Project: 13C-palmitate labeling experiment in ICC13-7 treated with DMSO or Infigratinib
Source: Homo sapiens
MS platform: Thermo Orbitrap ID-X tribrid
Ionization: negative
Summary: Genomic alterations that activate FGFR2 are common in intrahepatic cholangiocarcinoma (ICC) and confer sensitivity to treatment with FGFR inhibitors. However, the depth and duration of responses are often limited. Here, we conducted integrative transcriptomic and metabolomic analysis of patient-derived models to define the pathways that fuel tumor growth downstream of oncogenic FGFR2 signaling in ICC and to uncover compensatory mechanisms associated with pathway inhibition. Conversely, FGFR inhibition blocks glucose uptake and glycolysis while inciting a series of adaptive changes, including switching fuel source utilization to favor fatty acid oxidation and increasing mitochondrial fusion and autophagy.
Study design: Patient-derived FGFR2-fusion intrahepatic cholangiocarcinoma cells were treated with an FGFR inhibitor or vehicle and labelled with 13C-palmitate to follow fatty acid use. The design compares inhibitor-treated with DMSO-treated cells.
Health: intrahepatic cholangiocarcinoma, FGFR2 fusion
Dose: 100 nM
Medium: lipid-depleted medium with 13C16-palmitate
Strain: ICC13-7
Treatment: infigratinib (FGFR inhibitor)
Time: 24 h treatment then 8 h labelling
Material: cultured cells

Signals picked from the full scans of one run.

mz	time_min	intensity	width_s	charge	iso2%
216.854	2.84	1.4e5	24	-	-
355.056	2.84	1.3e5	11	-	-
141.056	2.84	9.8e4	9	-	-
113.061	2.84	9.4e4	11	-	-
101.061	2.85	1.3e6	9	-	-
175.043	2.85	3.1e5	4	-	-
159.103	2.88	7.8e5	4	1	-
129.092	2.88	5.7e5	7	-	-
103.040	2.88	2.7e5	7	1	-
85.004	2.88	1.3e5	13	-	-
198.513	2.88	1.2e5	20	2	-
249.023	2.88	1.1e5	13	-	-
155.108	2.88	1.0e5	7	-	-
175.043	2.89	1.2e6	4	-	-
134.895	2.89	9.2e5	7	-	-
143.108	2.89	6.9e5	9	-	-
176.021	2.89	3.1e5	11	2	-
115.040	2.89	2.8e5	20	-	-
187.098	2.89	2.8e5	9	-	-
175.098	2.89	2.1e5	15	-	-
147.066	2.89	1.7e5	7	-	-
194.906	2.89	1.5e5	20	-	-
118.927	2.89	9.2e4	11	-	-
151.040	2.89	8.8e4	10	-	-
83.050	2.91	9.1e5	7	-	-
92.022	2.91	2.1e5	9	-	-
149.001	2.91	1.7e5	3	-	-
215.038	2.91	1.4e5	9	-	-
155.108	2.91	1.4e5	12	-	-
204.070	2.91	1.2e5	15	-	-
127.076	2.91	9.8e4	10	-	-
134.895	2.93	5.8e5	7	-	-
117.929	2.93	4.1e5	18	-	-
157.123	2.93	1.4e5	13	-	-
157.051	2.93	9.3e4	17	1	-
172.007	2.93	9.0e4	7	-	-
175.043	2.95	1.3e6	7	1	-
93.001	2.95	4.5e5	9	-	-
102.064	2.95	2.5e5	10	-	-
141.924	2.95	2.3e5	10	-	-
163.060	2.95	2.0e5	11	2	-
93.019	2.95	1.5e5	9	-	-
126.002	2.95	9.1e4	4	-	-
169.992	2.95	8.8e4	7	1	-
75.990	2.95	8.6e4	9	-	-
136.892	2.96	3.4e5	24	-	-
128.018	2.96	2.0e5	15	-	-
121.029	2.99	1.5e6	3	-	-
183.016	2.99	1.2e6	4	1	5
134.895	2.99	1.1e6	7	-	-
207.069	2.99	4.0e5	31	-	-
190.054	2.99	3.8e5	10	1	6
149.001	2.99	2.9e5	7	-	-
187.098	2.99	2.8e5	23	-	-
157.087	2.99	1.5e5	13	-	-
150.056	2.99	1.5e5	7	-	-
272.136	2.99	1.3e5	15	-	-
113.061	2.99	1.2e5	8	-	-
113.024	2.99	1.0e5	11	-	-
108.046	2.99	9.0e4	8	-	-
126.002	2.99	8.2e4	4	-	-
116.929	3.00	1.6e6	7	-	-
134.895	3.00	5.4e5	9	-	-
131.071	3.00	2.6e5	7	-	-
183.012	3.00	2.1e5	4	-	-
128.933	3.00	1.7e5	5	-	-
143.071	3.00	1.7e5	7	-	-
91.022	3.02	1.2e6	7	-	-
134.895	3.02	1.1e6	7	-	-
149.987	3.02	7.5e5	12	1	4
281.938	3.02	5.4e5	13	1	4
74.025	3.02	3.0e5	15	-	-
99.045	3.02	2.6e5	22	-	-
159.066	3.02	1.9e5	13	-	-
147.066	3.02	1.6e5	4	-	-
96.977	3.02	1.1e5	86	-	-
94.982	3.02	1.1e5	7	-	-
365.033	3.02	1.0e5	11	-	-
117.056	3.04	4.2e5	7	-	-
129.056	3.04	2.5e5	9	-	-
113.024	3.04	1.9e5	13	-	-
175.043	3.06	1.1e6	4	-	-
85.041	3.06	1.7e5	11	-	-
183.012	3.06	1.7e5	7	-	-
128.933	3.06	1.5e5	12	-	-
77.970	3.06	8.2e4	41	-	-
122.033	3.07	1.2e6	6	-	-
129.056	3.07	1.0e6	9	1	-
143.108	3.07	4.2e5	9	-	-
134.895	3.10	1.2e6	11	-	-
151.059	3.10	6.2e5	7	1	-
131.071	3.10	3.5e5	11	-	-
116.930	3.10	1.5e5	4	-	-
118.927	3.10	1.1e5	26	-	-
135.895	3.11	1.3e5	33	-	-
117.056	3.13	1.1e6	9	1	-
175.043	3.13	9.7e5	8	-	-
184.009	3.13	5.0e5	6	-	-
136.892	3.13	3.3e5	20	-	-
107.038	3.13	1.3e5	8	-	-
